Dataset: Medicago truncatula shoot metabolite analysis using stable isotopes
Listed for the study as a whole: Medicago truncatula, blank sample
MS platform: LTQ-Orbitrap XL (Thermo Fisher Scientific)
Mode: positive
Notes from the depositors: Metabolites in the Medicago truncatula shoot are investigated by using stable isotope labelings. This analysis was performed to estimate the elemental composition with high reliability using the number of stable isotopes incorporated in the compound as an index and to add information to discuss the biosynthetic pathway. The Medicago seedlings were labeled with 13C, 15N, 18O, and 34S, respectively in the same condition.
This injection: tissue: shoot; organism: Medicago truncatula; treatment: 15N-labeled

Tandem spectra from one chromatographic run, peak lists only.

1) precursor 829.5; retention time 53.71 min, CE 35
m/z=333.4 height=5
m/z=519.4 height=52
m/z=520.4 height=22
m/z=533.4 height=5
m/z=535.5 height=17
m/z=536.5 height=6
m/z=551.4 height=81
m/z=552.4 height=23
m/z=593.5 height=4
m/z=611.5 height=6
m/z=648.6 height=3
m/z=649.5 height=4
m/z=667.6 height=11
m/z=668.6 height=6
m/z=702.0 height=9
m/z=703.5 height=76
m/z=704.5 height=38
m/z=705.5 height=10
m/z=706.5 height=4
m/z=720.4 height=6
m/z=741.7 height=32
m/z=742.6 height=62
m/z=743.5 height=37
m/z=744.6 height=8
m/z=757.7 height=4
m/z=759.6 height=29
m/z=760.5 height=21
m/z=771.5 height=15
m/z=772.5 height=10
m/z=782.4 height=6
m/z=783.6 height=100
m/z=784.6 height=89
m/z=800.5 height=4
m/z=811.6 height=60
m/z=812.6 height=57
m/z=813.6 height=6

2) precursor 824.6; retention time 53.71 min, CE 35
m/z=336.4 height=5
m/z=342.4 height=5
m/z=349.5 height=5
m/z=359.2 height=5
m/z=473.7 height=4
m/z=513.9 height=5
m/z=519.6 height=4
m/z=528.6 height=5
m/z=529.7 height=22
m/z=530.6 height=48
m/z=531.5 height=46
m/z=532.5 height=46
m/z=533.6 height=40
m/z=534.5 height=9
m/z=539.2 height=9
m/z=540.4 height=23
m/z=541.5 height=65
m/z=542.5 height=100
m/z=543.5 height=75
m/z=544.4 height=35
m/z=545.4 height=10
m/z=547.4 height=9
m/z=556.0 height=5
m/z=557.6 height=5
m/z=567.7 height=4
m/z=569.6 height=15
m/z=610.7 height=6
m/z=613.0 height=9
m/z=649.5 height=7
m/z=721.4 height=5
m/z=732.0 height=10
m/z=737.1 height=4
m/z=757.4 height=5
m/z=767.8 height=13
m/z=780.4 height=6
m/z=807.7 height=35

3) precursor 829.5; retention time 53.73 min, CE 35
m/z=333.4 height=3
m/z=519.4 height=24
m/z=520.4 height=9
m/z=533.5 height=5
m/z=534.6 height=3
m/z=535.5 height=5
m/z=543.6 height=3
m/z=544.4 height=3
m/z=545.6 height=3
m/z=549.3 height=4
m/z=551.4 height=29
m/z=552.4 height=8
m/z=578.1 height=3
m/z=644.8 height=3
m/z=667.6 height=5
m/z=701.7 height=3
m/z=702.5 height=5
m/z=703.5 height=33
m/z=704.6 height=13
m/z=705.5 height=4
m/z=741.6 height=15
m/z=742.6 height=38
m/z=743.5 height=19
m/z=744.5 height=3
m/z=759.5 height=15
m/z=760.5 height=6
m/z=771.5 height=8
m/z=772.6 height=4
m/z=782.4 height=5
m/z=783.6 height=100
m/z=784.6 height=38
m/z=800.5 height=4
m/z=809.6 height=14
m/z=810.9 height=9
m/z=811.6 height=47
m/z=812.6 height=27

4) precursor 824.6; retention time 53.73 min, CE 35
m/z=275.2 height=6
m/z=335.5 height=8
m/z=349.3 height=13
m/z=403.5 height=7
m/z=439.3 height=6
m/z=497.4 height=15
m/z=519.2 height=9
m/z=529.5 height=20
m/z=530.5 height=63
m/z=531.5 height=57
m/z=532.6 height=32
m/z=533.5 height=21
m/z=539.5 height=17
m/z=540.4 height=43
m/z=541.5 height=95
m/z=542.5 height=100
m/z=543.5 height=56
m/z=544.6 height=20
m/z=555.4 height=8
m/z=556.3 height=6
m/z=567.3 height=58
m/z=568.4 height=24
m/z=577.5 height=6
m/z=609.5 height=12
m/z=611.5 height=20
m/z=624.7 height=6
m/z=635.7 height=7
m/z=651.8 height=10
m/z=709.3 height=6
m/z=739.3 height=7
m/z=765.8 height=7
m/z=778.4 height=9
m/z=780.8 height=7
m/z=787.7 height=6
m/z=805.7 height=17
m/z=806.7 height=14

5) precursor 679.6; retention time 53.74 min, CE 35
m/z=211.2 height=4
m/z=335.5 height=5
m/z=349.3 height=5
m/z=350.6 height=4
m/z=351.3 height=4
m/z=363.4 height=4
m/z=393.1 height=4
m/z=408.3 height=4
m/z=409.2 height=3
m/z=421.5 height=4
m/z=447.4 height=7
m/z=459.1 height=4
m/z=461.6 height=5
m/z=476.7 height=5
m/z=491.6 height=4
m/z=506.6 height=5
m/z=511.5 height=3
m/z=533.4 height=4
m/z=549.2 height=5
m/z=551.2 height=4
m/z=565.3 height=4
m/z=567.3 height=22
m/z=605.4 height=22
m/z=615.6 height=7
m/z=616.8 height=3
m/z=619.5 height=17
m/z=621.6 height=12
m/z=623.4 height=62
m/z=633.3 height=11
m/z=643.3 height=8
m/z=644.5 height=3
m/z=645.2 height=7
m/z=648.8 height=5
m/z=660.7 height=24
m/z=661.4 height=100
m/z=662.5 height=5

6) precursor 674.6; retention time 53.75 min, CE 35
m/z=234.1 height=21
m/z=319.4 height=14
m/z=335.2 height=9
m/z=337.0 height=15
m/z=349.2 height=36
m/z=354.4 height=10
m/z=369.4 height=10
m/z=377.6 height=14
m/z=379.4 height=17
m/z=383.2 height=8
m/z=394.0 height=11
m/z=407.5 height=8
m/z=453.7 height=17
m/z=460.0 height=18
m/z=471.7 height=13
m/z=492.6 height=8
m/z=512.7 height=15
m/z=525.7 height=12
m/z=544.4 height=10
m/z=546.4 height=10
m/z=558.6 height=8
m/z=587.7 height=8
m/z=589.4 height=19
m/z=590.0 height=10
m/z=594.6 height=9
m/z=612.9 height=13
m/z=614.7 height=21
m/z=615.5 height=14
m/z=616.6 height=63
m/z=627.9 height=15
m/z=628.8 height=19
m/z=629.5 height=14
m/z=639.4 height=17
m/z=642.2 height=11
m/z=656.4 height=100
m/z=657.5 height=32

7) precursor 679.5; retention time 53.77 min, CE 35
m/z=339.6 height=9
m/z=352.4 height=12
m/z=398.9 height=12
m/z=407.4 height=11
m/z=433.3 height=11
m/z=449.4 height=12
m/z=461.5 height=9
m/z=475.1 height=13
m/z=491.5 height=10
m/z=533.9 height=9
m/z=549.4 height=10
m/z=551.6 height=10
m/z=567.3 height=23
m/z=585.5 height=9
m/z=592.6 height=13
m/z=601.7 height=10
m/z=605.2 height=25
m/z=607.6 height=12
m/z=615.5 height=12
m/z=617.6 height=28
m/z=619.7 height=31
m/z=620.8 height=10
m/z=623.2 height=65
m/z=624.3 height=13
m/z=625.6 height=26
m/z=631.5 height=24
m/z=632.6 height=13
m/z=633.4 height=30
m/z=635.3 height=11
m/z=643.5 height=50
m/z=644.6 height=18
m/z=659.7 height=31
m/z=660.8 height=78
m/z=661.6 height=100
m/z=662.5 height=83
m/z=677.7 height=27

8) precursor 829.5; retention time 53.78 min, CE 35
m/z=331.3 height=4
m/z=333.3 height=5
m/z=519.4 height=57
m/z=520.5 height=21
m/z=521.5 height=5
m/z=532.8 height=5
m/z=533.7 height=5
m/z=535.4 height=6
m/z=543.8 height=4
m/z=544.7 height=8
m/z=545.6 height=6
m/z=549.4 height=6
m/z=550.5 height=9
m/z=551.4 height=49
m/z=552.3 height=3
m/z=633.6 height=5
m/z=667.7 height=5
m/z=701.5 height=3
m/z=702.4 height=6
m/z=703.4 height=37
m/z=730.6 height=3
m/z=731.6 height=3
m/z=739.7 height=3
m/z=741.7 height=23
m/z=742.5 height=36
m/z=743.6 height=10
m/z=753.5 height=3
m/z=759.5 height=24
m/z=770.9 height=4
m/z=771.8 height=11
m/z=782.7 height=9
m/z=783.5 height=100
m/z=800.6 height=5
m/z=810.6 height=68
m/z=811.6 height=83
m/z=812.5 height=11

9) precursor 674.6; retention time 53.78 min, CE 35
m/z=281.3 height=13
m/z=311.2 height=16
m/z=317.4 height=12
m/z=339.3 height=8
m/z=347.6 height=9
m/z=348.5 height=13
m/z=349.3 height=58
m/z=369.3 height=10
m/z=371.4 height=7
m/z=376.4 height=11
m/z=379.2 height=11
m/z=410.4 height=10
m/z=414.8 height=13
m/z=433.3 height=8
m/z=445.2 height=8
m/z=456.8 height=10
m/z=502.7 height=14
m/z=529.3 height=8
m/z=543.8 height=10
m/z=544.7 height=15
m/z=570.7 height=9
m/z=574.4 height=12
m/z=586.6 height=15
m/z=600.5 height=23
m/z=611.3 height=22
m/z=613.8 height=12
m/z=614.8 height=18
m/z=615.9 height=42
m/z=616.8 height=9
m/z=628.4 height=22
m/z=629.4 height=15
m/z=630.4 height=14
m/z=631.2 height=8
m/z=639.5 height=28
m/z=645.7 height=15
m/z=656.5 height=100

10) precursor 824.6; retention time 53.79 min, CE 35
m/z=439.3 height=7
m/z=489.4 height=6
m/z=497.4 height=13
m/z=517.7 height=6
m/z=527.5 height=5
m/z=528.7 height=16
m/z=529.7 height=29
m/z=530.5 height=50
m/z=531.6 height=52
m/z=532.6 height=32
m/z=533.5 height=16
m/z=538.5 height=7
m/z=539.5 height=22
m/z=540.5 height=52
m/z=541.5 height=98
m/z=542.5 height=100
m/z=543.5 height=59
m/z=544.5 height=21
m/z=545.6 height=10
m/z=556.7 height=6
m/z=558.4 height=6
m/z=567.4 height=37
m/z=568.4 height=16
m/z=609.5 height=5
m/z=610.6 height=5
m/z=624.1 height=8
m/z=625.6 height=5
m/z=695.3 height=6
m/z=696.3 height=7
m/z=709.5 height=7
m/z=726.0 height=6
m/z=736.9 height=5
m/z=764.6 height=7
m/z=792.6 height=7
m/z=806.3 height=25
m/z=807.2 height=17

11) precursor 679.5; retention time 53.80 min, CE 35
m/z=349.4 height=9
m/z=365.5 height=7
m/z=383.3 height=7
m/z=405.3 height=6
m/z=407.3 height=5
m/z=409.3 height=7
m/z=419.4 height=6
m/z=463.6 height=6
m/z=477.4 height=9
m/z=491.4 height=6
m/z=547.8 height=8
m/z=567.2 height=17
m/z=568.3 height=6
m/z=573.4 height=6
m/z=574.7 height=5
m/z=603.6 height=5
m/z=604.4 height=7
m/z=605.4 height=10
m/z=616.5 height=9
m/z=617.6 height=11
m/z=619.6 height=18
m/z=623.3 height=46
m/z=624.4 height=8
m/z=625.6 height=6
m/z=631.5 height=12
m/z=632.4 height=7
m/z=633.4 height=12
m/z=641.7 height=7
m/z=642.9 height=15
m/z=643.6 height=14
m/z=644.5 height=12
m/z=659.5 height=24
m/z=660.5 height=28
m/z=661.4 height=100
m/z=662.5 height=28
m/z=677.7 height=22

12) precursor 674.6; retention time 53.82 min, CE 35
m/z=325.4 height=8
m/z=339.4 height=8
m/z=349.2 height=22
m/z=351.6 height=7
m/z=381.6 height=11
m/z=395.3 height=17
m/z=408.3 height=22
m/z=411.5 height=8
m/z=439.5 height=9
m/z=444.7 height=7
m/z=468.3 height=7
m/z=480.1 height=8
m/z=512.6 height=14
m/z=545.1 height=12
m/z=556.2 height=8
m/z=560.7 height=14
m/z=561.7 height=9
m/z=573.7 height=9
m/z=576.5 height=10
m/z=583.7 height=7
m/z=584.5 height=9
m/z=588.6 height=9
m/z=593.5 height=7
m/z=601.4 height=11
m/z=605.3 height=8
m/z=611.5 height=23
m/z=614.7 height=42
m/z=616.6 height=58
m/z=617.7 height=13
m/z=627.8 height=12
m/z=629.7 height=15
m/z=630.7 height=12
m/z=638.7 height=15
m/z=639.3 height=15
m/z=656.4 height=100
m/z=657.3 height=30

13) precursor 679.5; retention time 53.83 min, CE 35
m/z=294.5 height=8
m/z=317.3 height=8
m/z=351.3 height=17
m/z=352.5 height=10
m/z=361.5 height=9
m/z=366.9 height=8
m/z=379.4 height=10
m/z=394.7 height=9
m/z=410.6 height=12
m/z=412.3 height=9
m/z=434.2 height=7
m/z=436.4 height=9
m/z=444.5 height=7
m/z=507.0 height=7
m/z=508.3 height=8
m/z=544.4 height=7
m/z=560.6 height=8
m/z=564.6 height=7
m/z=568.0 height=12
m/z=599.3 height=9
m/z=603.6 height=8
m/z=605.6 height=9
m/z=606.6 height=16
m/z=608.3 height=7
m/z=617.6 height=16
m/z=619.8 height=8
m/z=620.7 height=13
m/z=622.5 height=14
m/z=623.9 height=20
m/z=624.6 height=39
m/z=634.5 height=8
m/z=637.7 height=7
m/z=644.9 height=16
m/z=661.8 height=37
m/z=662.6 height=100
m/z=663.6 height=16

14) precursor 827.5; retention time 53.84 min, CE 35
m/z=331.3 height=11
m/z=519.4 height=56
m/z=520.4 height=16
m/z=531.5 height=9
m/z=532.5 height=4
m/z=542.5 height=3
m/z=543.5 height=4
m/z=544.4 height=2
m/z=549.3 height=16
m/z=550.3 height=2
m/z=647.7 height=2
m/z=729.5 height=11
m/z=730.6 height=4
m/z=758.5 height=4
m/z=809.6 height=100
m/z=810.6 height=49

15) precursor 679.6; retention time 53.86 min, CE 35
m/z=321.5 height=3
m/z=325.4 height=4
m/z=350.7 height=6
m/z=351.5 height=4
m/z=352.3 height=4
m/z=423.4 height=4
m/z=449.3 height=9
m/z=461.4 height=4
m/z=465.2 height=6
m/z=487.6 height=5
m/z=489.5 height=4
m/z=491.4 height=14
m/z=495.5 height=5
m/z=505.3 height=5
m/z=509.4 height=4
m/z=511.4 height=7
m/z=531.7 height=3
m/z=549.4 height=8
m/z=551.3 height=7
m/z=567.2 height=41
m/z=594.2 height=4
m/z=605.4 height=19
m/z=607.5 height=6
m/z=618.7 height=5
m/z=619.6 height=9
m/z=623.3 height=96
m/z=632.9 height=5
m/z=633.6 height=11
m/z=634.6 height=6
m/z=635.5 height=4
m/z=643.8 height=8
m/z=645.2 height=7
m/z=647.2 height=4
m/z=660.6 height=21
m/z=661.5 height=100
m/z=662.6 height=6

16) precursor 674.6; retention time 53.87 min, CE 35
m/z=205.1 height=9
m/z=268.3 height=7
m/z=311.5 height=12
m/z=337.5 height=12
m/z=348.5 height=19
m/z=349.3 height=39
m/z=379.4 height=14
m/z=427.6 height=8
m/z=444.4 height=9
m/z=451.6 height=8
m/z=459.5 height=15
m/z=463.1 height=9
m/z=473.7 height=9
m/z=492.7 height=8
m/z=507.3 height=9
m/z=512.6 height=7
m/z=515.7 height=9
m/z=544.6 height=13
m/z=556.3 height=13
m/z=560.0 height=8
m/z=576.2 height=11
m/z=585.7 height=8
m/z=586.8 height=15
m/z=589.4 height=8
m/z=600.4 height=16
m/z=611.3 height=13
m/z=612.7 height=8
m/z=614.6 height=37
m/z=615.5 height=8
m/z=616.5 height=15
m/z=617.7 height=16
m/z=629.6 height=31
m/z=638.8 height=13
m/z=639.8 height=10
m/z=656.5 height=100
m/z=657.5 height=27

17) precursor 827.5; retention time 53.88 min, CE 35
m/z=331.4 height=9
m/z=519.5 height=49
m/z=520.6 height=9
m/z=531.5 height=5
m/z=532.5 height=2
m/z=549.4 height=16
m/z=550.4 height=3
m/z=715.8 height=2
m/z=729.6 height=9
m/z=730.6 height=3
m/z=758.5 height=3
m/z=809.6 height=100
m/z=810.7 height=43

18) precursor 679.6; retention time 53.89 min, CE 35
m/z=347.3 height=4
m/z=349.3 height=4
m/z=350.6 height=4
m/z=351.6 height=4
m/z=361.7 height=3
m/z=367.2 height=4
m/z=401.4 height=5
m/z=403.2 height=4
m/z=407.3 height=4
m/z=409.5 height=4
m/z=417.4 height=4
m/z=421.3 height=4
m/z=437.3 height=5
m/z=443.1 height=4
m/z=462.4 height=6
m/z=489.4 height=9
m/z=511.4 height=6
m/z=533.4 height=5
m/z=549.5 height=7
m/z=551.4 height=11
m/z=561.4 height=5
m/z=567.4 height=43
m/z=575.2 height=4
m/z=591.5 height=6
m/z=605.5 height=22
m/z=607.3 height=5
m/z=616.7 height=4
m/z=619.5 height=13
m/z=621.6 height=7
m/z=623.3 height=100
m/z=633.5 height=10
m/z=634.8 height=5
m/z=643.8 height=5
m/z=660.8 height=32
m/z=661.5 height=91
m/z=662.3 height=4

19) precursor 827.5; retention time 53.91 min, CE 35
m/z=331.3 height=9
m/z=519.5 height=49
m/z=520.4 height=14
m/z=531.4 height=4
m/z=549.4 height=16
m/z=550.5 height=5
m/z=729.5 height=10
m/z=730.6 height=4
m/z=758.5 height=2
m/z=769.6 height=2
m/z=809.6 height=100
m/z=810.6 height=48

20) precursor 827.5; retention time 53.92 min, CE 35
m/z=331.3 height=10
m/z=332.4 height=2
m/z=519.4 height=55
m/z=520.4 height=17
m/z=531.4 height=6
m/z=532.5 height=2
m/z=542.5 height=2
m/z=549.4 height=20
m/z=550.5 height=4
m/z=715.6 height=2
m/z=729.5 height=12
m/z=730.5 height=5
m/z=757.5 height=4
m/z=758.5 height=3
m/z=769.6 height=3
m/z=809.5 height=100
m/z=810.6 height=50

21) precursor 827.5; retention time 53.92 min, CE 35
m/z=331.3 height=10
m/z=519.4 height=50
m/z=520.4 height=13
m/z=531.3 height=6
m/z=532.4 height=3
m/z=549.4 height=18
m/z=550.4 height=5
m/z=715.5 height=2
m/z=729.5 height=9
m/z=730.6 height=5
m/z=758.5 height=2
m/z=769.5 height=3
m/z=809.6 height=100
m/z=810.5 height=56

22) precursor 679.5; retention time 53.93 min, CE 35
m/z=251.2 height=6
m/z=279.5 height=3
m/z=303.4 height=3
m/z=309.3 height=3
m/z=311.5 height=4
m/z=343.5 height=3
m/z=349.4 height=3
m/z=351.4 height=4
m/z=359.2 height=5
m/z=373.4 height=3
m/z=401.4 height=3
m/z=409.4 height=4
m/z=435.2 height=4
m/z=451.3 height=5
m/z=491.6 height=8
m/z=505.1 height=5
m/z=516.7 height=5
m/z=551.3 height=7
m/z=559.5 height=5
m/z=562.7 height=5
m/z=566.8 height=5
m/z=567.4 height=36
m/z=591.2 height=5
m/z=605.3 height=14
m/z=607.2 height=11
m/z=615.9 height=5
m/z=618.9 height=4
m/z=621.5 height=5
m/z=623.3 height=100
m/z=625.7 height=4
m/z=633.5 height=11
m/z=635.3 height=3
m/z=643.3 height=11
m/z=660.8 height=26
m/z=661.5 height=70
m/z=662.4 height=7

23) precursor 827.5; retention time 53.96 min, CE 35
m/z=331.2 height=8
m/z=332.3 height=3
m/z=519.4 height=48
m/z=520.4 height=11
m/z=531.4 height=11
m/z=532.5 height=3
m/z=549.4 height=20
m/z=550.5 height=5
m/z=715.5 height=2
m/z=729.4 height=13
m/z=730.6 height=4
m/z=757.6 height=3
m/z=758.6 height=3
m/z=769.5 height=4
m/z=770.5 height=3
m/z=809.6 height=100
m/z=810.6 height=47

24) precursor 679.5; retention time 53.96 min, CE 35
m/z=269.2 height=4
m/z=271.2 height=3
m/z=335.3 height=5
m/z=350.2 height=4
m/z=351.4 height=3
m/z=381.2 height=4
m/z=403.5 height=5
m/z=406.2 height=4
m/z=409.4 height=4
m/z=423.5 height=6
m/z=449.4 height=5
m/z=479.4 height=3
m/z=491.6 height=3
m/z=507.6 height=3
m/z=509.1 height=3
m/z=511.3 height=5
m/z=551.3 height=17
m/z=561.8 height=4
m/z=567.3 height=36
m/z=577.4 height=3
m/z=591.5 height=3
m/z=605.6 height=14
m/z=607.4 height=7
m/z=617.4 height=5
m/z=618.5 height=6
m/z=619.5 height=8
m/z=620.9 height=4
m/z=622.7 height=6
m/z=623.4 height=100
m/z=631.5 height=4
m/z=632.9 height=4
m/z=635.2 height=3
m/z=645.4 height=4
m/z=660.6 height=28
m/z=661.4 height=95
m/z=662.2 height=7

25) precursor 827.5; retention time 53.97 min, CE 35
m/z=331.3 height=9
m/z=519.4 height=50
m/z=520.5 height=16
m/z=531.4 height=8
m/z=532.4 height=3
m/z=549.4 height=28
m/z=550.4 height=10
m/z=729.5 height=11
m/z=730.6 height=5
m/z=757.5 height=2
m/z=758.4 height=3
m/z=769.6 height=6
m/z=770.5 height=5
m/z=809.5 height=100
m/z=810.5 height=70

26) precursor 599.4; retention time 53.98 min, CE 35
m/z=203.2 height=3
m/z=207.2 height=2
m/z=209.2 height=3
m/z=221.2 height=10
m/z=233.2 height=3
m/z=235.2 height=2
m/z=237.2 height=3
m/z=245.4 height=3
m/z=263.3 height=3
m/z=275.3 height=2
m/z=277.3 height=2
m/z=281.3 height=3
m/z=287.1 height=3
m/z=299.4 height=3
m/z=311.3 height=3
m/z=315.3 height=2
m/z=317.3 height=2
m/z=319.4 height=3
m/z=323.4 height=2
m/z=365.4 height=3
m/z=377.3 height=4
m/z=391.4 height=5
m/z=401.4 height=2
m/z=423.3 height=2
m/z=441.4 height=5
m/z=489.5 height=3
m/z=493.3 height=4
m/z=507.4 height=54
m/z=525.5 height=4
m/z=541.4 height=3
m/z=543.6 height=3
m/z=545.5 height=2
m/z=562.6 height=7
m/z=563.6 height=14
m/z=580.6 height=71
m/z=581.5 height=100

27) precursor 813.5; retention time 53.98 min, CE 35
m/z=519.4 height=100
m/z=520.3 height=4
m/z=535.3 height=69
m/z=703.6 height=2

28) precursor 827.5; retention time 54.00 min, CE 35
m/z=331.3 height=7
m/z=332.4 height=2
m/z=519.4 height=39
m/z=520.4 height=9
m/z=531.4 height=13
m/z=532.5 height=4
m/z=549.4 height=27
m/z=550.4 height=8
m/z=715.5 height=2
m/z=729.5 height=10
m/z=730.5 height=4
m/z=758.5 height=2
m/z=769.6 height=9
m/z=770.5 height=3
m/z=809.6 height=100
m/z=810.6 height=47

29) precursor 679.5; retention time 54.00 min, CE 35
m/z=278.1 height=4
m/z=350.5 height=3
m/z=351.5 height=6
m/z=353.4 height=4
m/z=383.3 height=4
m/z=391.4 height=4
m/z=393.2 height=4
m/z=409.4 height=8
m/z=411.5 height=3
m/z=422.5 height=4
m/z=423.5 height=4
m/z=435.5 height=4
m/z=449.4 height=4
m/z=489.4 height=6
m/z=507.6 height=5
m/z=511.3 height=6
m/z=533.1 height=5
m/z=549.0 height=7
m/z=559.3 height=5
m/z=565.0 height=4
m/z=567.4 height=50
m/z=591.5 height=3
m/z=605.4 height=21
m/z=607.4 height=7
m/z=615.5 height=7
m/z=616.4 height=4
m/z=619.3 height=18
m/z=622.8 height=16
m/z=623.5 height=100
m/z=632.7 height=7
m/z=633.5 height=11
m/z=635.1 height=6
m/z=638.2 height=4
m/z=642.6 height=4
m/z=660.7 height=29
m/z=661.6 height=90

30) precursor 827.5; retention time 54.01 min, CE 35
m/z=331.2 height=9
m/z=332.3 height=2
m/z=519.4 height=42
m/z=520.4 height=17
m/z=531.4 height=12
m/z=532.4 height=6
m/z=549.4 height=38
m/z=550.4 height=13
m/z=729.5 height=9
m/z=730.5 height=7
m/z=757.6 height=3
m/z=758.5 height=2
m/z=769.6 height=10
m/z=770.6 height=8
m/z=809.6 height=100
m/z=810.6 height=83
